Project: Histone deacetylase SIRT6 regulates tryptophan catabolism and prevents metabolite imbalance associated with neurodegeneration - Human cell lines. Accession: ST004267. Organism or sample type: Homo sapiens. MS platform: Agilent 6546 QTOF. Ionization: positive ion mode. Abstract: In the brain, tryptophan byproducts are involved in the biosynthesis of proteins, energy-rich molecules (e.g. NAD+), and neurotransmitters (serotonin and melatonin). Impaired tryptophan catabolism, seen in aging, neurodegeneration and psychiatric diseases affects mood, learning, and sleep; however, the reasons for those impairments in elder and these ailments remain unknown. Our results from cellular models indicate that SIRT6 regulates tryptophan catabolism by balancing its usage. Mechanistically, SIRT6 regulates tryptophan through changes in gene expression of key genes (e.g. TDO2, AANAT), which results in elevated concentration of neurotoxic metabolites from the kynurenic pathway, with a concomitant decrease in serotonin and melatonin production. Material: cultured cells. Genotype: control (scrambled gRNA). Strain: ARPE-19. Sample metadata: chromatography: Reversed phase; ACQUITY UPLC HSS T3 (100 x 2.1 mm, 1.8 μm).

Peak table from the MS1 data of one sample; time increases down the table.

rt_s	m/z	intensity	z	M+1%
79	310.975	2.9e4	-	-
79	246.181	2.8e4	-	-
79	234.181	2.7e4	-	-
79	270.946	2.6e4	-	-
79	84.081	2.4e4	-	-
79	351.205	2.3e4	-	-
79	312.920	1.9e4	-	-
79	97.484	1.9e4	-	-
80	133.097	9.0e4	-	-
80	51.057	7.9e4	-	-
80	308.217	7.1e4	1	16
80	130.086	6.4e4	-	-
80	325.160	6.4e4	-	-
80	295.088	3.4e4	-	-
80	269.948	2.9e4	-	-
81	105.042	1.4e5	-	-
81	152.947	6.9e4	-	-
81	220.934	6.1e4	-	-
81	65.013	4.0e4	-	-
81	136.969	3.5e4	-	-
81	279.229	3.4e4	-	-
81	377.275	1.8e4	-	-
82	340.931	1.5e5	-	-
82	218.186	1.5e5	1	11
82	600.282	1.3e5	1	30
82	140.068	1.1e5	-	-
82	430.913	9.9e4	-	-
82	106.950	9.1e4	-	-
82	476.906	9.1e4	-	-
82	249.095	7.5e4	-	-
82	384.966	7.4e4	-	-
82	498.901	6.6e4	-	-
82	169.094	6.6e4	-	-
82	271.077	6.2e4	-	-
82	132.003	6.2e4	-	-
82	298.187	5.9e4	1	14
82	612.880	5.8e4	-	-
82	566.888	5.4e4	-	-
82	452.941	5.1e4	-	-
82	156.042	5.1e4	-	-
82	680.868	5.0e4	-	-
82	634.875	4.7e4	-	-
82	288.920	4.5e4	-	-
82	702.862	4.0e4	-	-
82	582.271	4.0e4	-	-
82	226.961	3.9e4	-	-
82	748.855	3.6e4	-	-
82	790.846	3.0e4	1	27
82	816.842	2.9e4	-	-
82	189.160	2.8e4	-	-
82	770.850	2.7e4	-	-
82	858.833	2.6e4	1	37
82	884.829	2.5e4	-	-
82	722.858	2.5e4	-	-
82	838.835	2.4e4	-	-
82	259.064	2.0e4	-	-
82	926.819	2.0e4	-	-
82	168.147	2.0e4	-	-
82	124.037	2.0e4	-	-
82	307.260	1.8e4	-	-
82	994.806	1.8e4	-	-
84	406.948	1.5e5	-	-
84	474.934	1.4e5	-	-
84	564.903	8.6e4	-	-
84	550.911	3.7e4	-	-
84	618.895	3.6e4	-	-
84	684.853	3.0e4	-	-
84	422.922	2.3e4	-	-
85	232.907	1.3e5	-	-
85	300.895	8.9e4	-	-
85	436.869	4.7e4	-	-
86	294.938	1.6e5	-	-
86	362.926	1.5e5	-	-
86	242.925	1.3e5	-	-
86	184.073	8.5e4	-	-
86	260.027	7.8e4	-	-
86	197.101	7.6e4	-	-
86	191.076	7.1e4	-	-
86	219.082	6.1e4	-	-
86	174.938	5.1e4	-	-
86	339.064	4.5e4	-	-
86	258.109	4.1e4	-	-
86	310.912	3.4e4	-	-
86	378.899	3.0e4	-	-
86	238.045	2.9e4	-	-
86	327.051	2.6e4	-	-
86	164.929	2.6e4	-	-
86	407.051	2.2e4	-	-
86	446.887	2.1e4	-	-
86	200.040	1.9e4	-	-
87	219.026	1.1e5	-	-
87	148.935	1.0e5	-	-
87	222.029	8.1e4	-	-
87	285.995	7.4e4	-	-
87	104.107	6.1e4	-	-
87	299.043	4.6e4	-	-
87	338.050	4.2e4	-	-
87	150.932	3.9e4	-	-
87	287.992	2.5e4	-	-
89	264.013	1.0e5	-	-
89	82.945	1.0e5	-	-
89	264.852	3.6e4	-	-
89	322.810	2.0e4	-	-
95	203.223	8.2e4	-	-
96	184.094	1.2e5	-	-
96	215.223	1.0e5	1	16
96	206.893	7.3e4	-	-
96	216.922	5.0e4	-	-
96	208.890	4.9e4	-	-
96	264.852	3.3e4	-	-
96	266.849	3.1e4	-	-
96	324.807	2.6e4	-	-
96	146.165	2.5e4	-	-
96	158.964	1.8e4	-	-
96	382.766	1.8e4	-	-
97	283.069	1.3e5	1	11
97	299.043	4.0e4	-	-
97	398.986	3.2e4	-	-
97	341.028	3.1e4	-	-
97	148.935	3.0e4	-	-
97	158.165	3.0e4	-	-
97	222.867	2.5e4	-	-
97	456.945	2.1e4	-	-
97	90.976	2.0e4	-	-
97	274.042	1.9e4	-	-
97	574.859	1.8e4	-	-
99	137.071	1.7e5	-	-
99	264.013	9.2e4	-	-
99	383.115	8.6e4	-	-
99	169.058	8.3e4	-	-
99	399.144	8.2e4	-	-
99	221.042	7.0e4	-	-
99	221.185	4.1e4	-	-
99	275.951	4.0e4	-	-
99	285.995	3.2e4	-	-
99	124.037	3.2e4	-	-
99	266.010	3.0e4	-	-
99	191.040	2.9e4	-	-
99	377.004	2.6e4	-	-
99	277.948	2.6e4	-	-
99	338.050	2.6e4	-	-
99	494.842	2.4e4	-	-
99	206.067	2.3e4	-	-
99	458.941	2.2e4	-	-
99	318.115	2.2e4	-	-
99	400.983	2.2e4	-	-
99	263.026	2.0e4	-	-
99	285.903	1.9e4	-	-
99	217.993	1.8e4	-	-
99	263.084	1.8e4	-	-
99	379.001	1.8e4	-	-
100	140.903	1.7e5	-	-
100	82.945	1.5e5	-	-
100	196.865	1.3e5	-	-
100	256.820	1.2e5	-	-
100	198.862	1.2e5	-	-
100	154.026	1.2e5	1	8
100	98.919	1.2e5	-	-
100	254.823	9.4e4	-	-
100	192.024	9.0e4	-	-
100	115.036	8.2e4	-	-
100	160.034	7.1e4	-	-
100	314.779	6.9e4	-	-
100	112.895	6.9e4	-	-
100	272.794	6.6e4	-	-
100	258.817	6.6e4	-	-
100	261.011	6.5e4	-	-
100	214.836	5.8e4	-	-
100	169.985	5.7e4	-	-
100	318.969	5.2e4	-	-
100	372.737	4.9e4	-	-
100	212.839	4.8e4	-	-
100	312.781	4.8e4	-	-
100	270.797	4.7e4	-	-
100	316.776	4.4e4	-	-
100	154.880	4.4e4	-	-
100	253.969	4.3e4	-	-
100	330.753	4.3e4	-	-
100	374.734	4.2e4	-	-
100	145.048	4.2e4	-	-
100	249.982	4.2e4	-	-
100	200.859	4.2e4	-	-
100	388.711	4.0e4	-	-
100	271.964	3.7e4	-	-
100	430.696	3.6e4	-	-
100	390.708	3.5e4	-	-
100	320.966	3.4e4	1	34
100	274.791	3.4e4	-	-
100	156.877	3.3e4	-	-
100	448.667	3.3e4	-	-
100	432.692	3.2e4	-	-
100	142.900	3.1e4	-	-
100	446.669	3.0e4	-	-
100	378.925	3.0e4	-	-
100	370.740	3.0e4	-	-
100	114.893	3.0e4	-	-
100	376.928	2.9e4	-	-
100	332.750	2.9e4	-	-
100	255.966	2.7e4	-	-
100	148.069	2.5e4	-	-
100	122.071	2.5e4	-	-
100	151.035	2.4e4	-	-
100	328.755	2.4e4	-	-
100	141.006	2.4e4	-	-
100	207.998	2.3e4	-	-
100	490.651	2.3e4	-	-
100	263.008	2.2e4	-	-
100	506.625	2.1e4	-	-
100	386.714	2.1e4	-	-
100	227.944	2.1e4	-	-
100	216.833	2.0e4	-	-
100	450.664	2.0e4	-	-
100	798.415	2.0e4	-	-
100	434.689	2.0e4	-	-
100	214.006	1.9e4	-	-
100	488.654	1.9e4	-	-
100	635.140	1.9e4	-	-
100	376.731	1.9e4	-	-
100	287.938	1.8e4	-	-
100	504.628	1.8e4	-	-
100	392.705	1.8e4	-	-
100	110.008	1.8e4	-	-
101	170.042	1.2e5	1	7
101	185.042	9.7e4	1	9
101	338.101	8.4e4	1	14
101	70.065	5.6e4	-	-
101	112.037	3.3e4	-	-
101	260.196	3.1e4	-	-
101	231.133	3.0e4	-	-
101	382.065	2.5e4	-	-
101	404.047	2.0e4	-	-
101	186.016	2.0e4	-	-
101	613.158	2.0e4	-	-
102	157.010	1.5e5	-	-
102	200.974	1.1e5	-	-
102	258.933	8.3e4	-	-
102	227.124	8.2e4	-	-
102	227.223	7.3e4	1	14
102	194.966	7.1e4	-	-
102	229.129	5.8e4	-	-
102	360.083	5.5e4	-	-
102	220.008	5.3e4	-	-
102	236.951	5.0e4	-	-
102	136.048	4.8e4	-	-
102	156.042	3.7e4	-	-
102	162.050	3.6e4	-	-
102	170.117	3.4e4	-	-
102	152.022	3.3e4	-	-
102	192.032	2.4e4	-	-
102	141.066	2.4e4	-	-
102	132.987	2.4e4	-	-
102	335.094	2.1e4	-	-
102	222.005	1.9e4	-	-
104	595.929	1.6e5	1	15
104	325.142	1.6e5	-	-
104	190.992	1.5e5	-	-
104	140.068	1.5e5	1	7
104	203.150	1.4e5	-	-
104	354.168	8.3e4	1	16
104	653.888	8.3e4	-	-
104	210.079	7.0e4	-	-
104	232.061	7.0e4	1	12
104	150.112	5.2e4	-	-
104	611.903	4.9e4	-	-
104	323.138	4.9e4	-	-
104	206.966	3.6e4	-	-
104	248.951	3.4e4	-	-
104	711.846	3.4e4	-	-
104	144.102	3.4e4	-	-
104	352.164	2.9e4	-	-
104	669.862	2.8e4	-	-
104	655.885	2.7e4	-	-
104	270.932	2.4e4	-	-
104	713.844	2.4e4	-	-
104	146.126	2.2e4	-	-
104	212.974	2.1e4	-	-
104	178.086	1.8e4	-	-
105	924.994	1.0e5	1	28
105	431.995	1.0e5	-	-
105	327.158	9.7e4	-	-
105	390.010	9.4e4	-	-
105	369.249	7.6e4	1	20
105	248.035	6.1e4	-	-
105	589.921	5.8e4	-	-
105	169.010	4.2e4	-	-
105	185.032	3.1e4	-	-
105	940.969	3.0e4	-	-
105	719.968	2.3e4	-	-
106	659.137	1.5e5	-	-
106	615.173	1.5e5	-	-
106	903.013	1.4e5	1	26
106	368.028	1.3e5	-	-
106	681.119	1.3e5	-	-
106	110.060	7.4e4	-	-
106	356.184	4.5e4	-	-
106	897.004	3.9e4	1	28
106	918.986	3.3e4	-	-
106	568.171	3.2e4	-	-
106	875.022	2.7e4	-	-
106	513.138	2.5e4	-	-
106	119.083	2.2e4	-	-
106	491.156	1.8e4	-	-
107	549.084	1.2e5	-	-
107	837.067	1.2e5	1	27
107	205.136	3.7e4	-	-
107	546.188	3.2e4	-	-
107	155.042	3.0e4	-	-
107	133.060	3.0e4	-	-
107	543.075	2.8e4	-	-
107	179.048	2.5e4	-	-
107	588.044	2.5e4	-	-
107	792.956	2.1e4	-	-
107	768.085	1.9e4	-	-
107	403.084	1.8e4	-	-
109	544.081	1.6e5	-	-
109	436.135	1.5e5	1	20
109	434.027	1.3e5	-	-
109	748.995	1.2e5	1	19
109	252.972	1.1e5	-	-
109	235.993	1.1e5	-	-
109	566.062	1.0e5	-	-
109	216.009	9.7e4	-	-
109	417.048	8.8e4	-	-
109	258.980	7.1e4	-	-
109	291.118	6.5e4	-	-
109	310.112	6.3e4	-	-
109	277.977	5.4e4	-	-
109	770.977	4.9e4	-	-
109	227.113	4.1e4	-	-
109	946.024	3.4e4	-	-
109	780.071	2.9e4	-	-
109	199.050	2.7e4	-	-
109	316.938	2.7e4	-	-
109	742.986	2.5e4	-	-
109	299.959	2.4e4	-	-
109	378.100	2.4e4	-	-
109	764.968	2.2e4	-	-
109	242.001	2.1e4	-	-
109	119.097	1.9e4	-	-
110	743.992	1.7e5	1	20
110	262.128	1.3e5	-	-
110	765.974	1.2e5	1	21
110	129.018	9.9e4	-	-
110	313.063	9.4e4	-	-
110	175.023	8.8e4	-	-
110	147.028	7.2e4	-	-
110	787.956	6.4e4	-	-
110	809.937	2.8e4	-	-
110	625.079	2.2e4	-	-
111	247.128	8.6e4	-	-
111	230.095	8.3e4	-	-
111	567.939	7.6e4	1	15
111	171.026	7.0e4	-	-
111	545.958	6.5e4	-	-
111	175.107	5.9e4	-	-
111	252.077	1.8e4	-	-
112	325.038	1.3e5	-	-
112	471.999	1.2e5	1	13
112	231.972	1.0e5	-	-
112	724.971	8.9e4	-	-
112	211.987	7.3e4	-	-
112	84.044	7.3e4	-	-
112	978.993	7.1e4	1	60
112	189.987	6.8e4	-	-
112	601.041	6.1e4	-	-
112	242.063	5.8e4	-	-
112	623.024	5.1e4	-	-
112	382.996	4.3e4	-	-
112	332.094	3.8e4	-	-
112	264.045	3.3e4	-	-
112	247.946	3.3e4	-	-
112	938.980	3.2e4	1	33
112	286.027	3.1e4	-	-
112	193.059	2.8e4	-	-
112	465.991	2.7e4	-	-
112	390.130	2.5e4	-	-
112	487.973	2.3e4	-	-
112	740.946	2.3e4	-	-
112	225.964	2.2e4	-	-
112	493.980	2.2e4	-	-
112	134.117	1.8e4	-	-
114	388.022	1.6e5	1	14
114	495.082	1.5e5	-	-
114	382.014	1.4e5	1	14
114	709.091	1.2e5	-	-
114	793.068	1.2e5	-	-
114	582.156	1.1e5	-	-
114	517.064	8.5e4	-	-
114	916.998	7.9e4	1	27
114	957.012	7.3e4	-	-
114	403.996	6.9e4	-	-
114	815.050	6.0e4	-	-
114	731.073	5.6e4	-	-
114	439.155	5.3e4	-	-
114	539.046	4.8e4	-	-
114	278.123	4.8e4	-	-
114	935.030	4.2e4	-	-
114	469.129	3.8e4	-	-
114	104.070	3.5e4	-	-
114	889.008	3.5e4	-	-
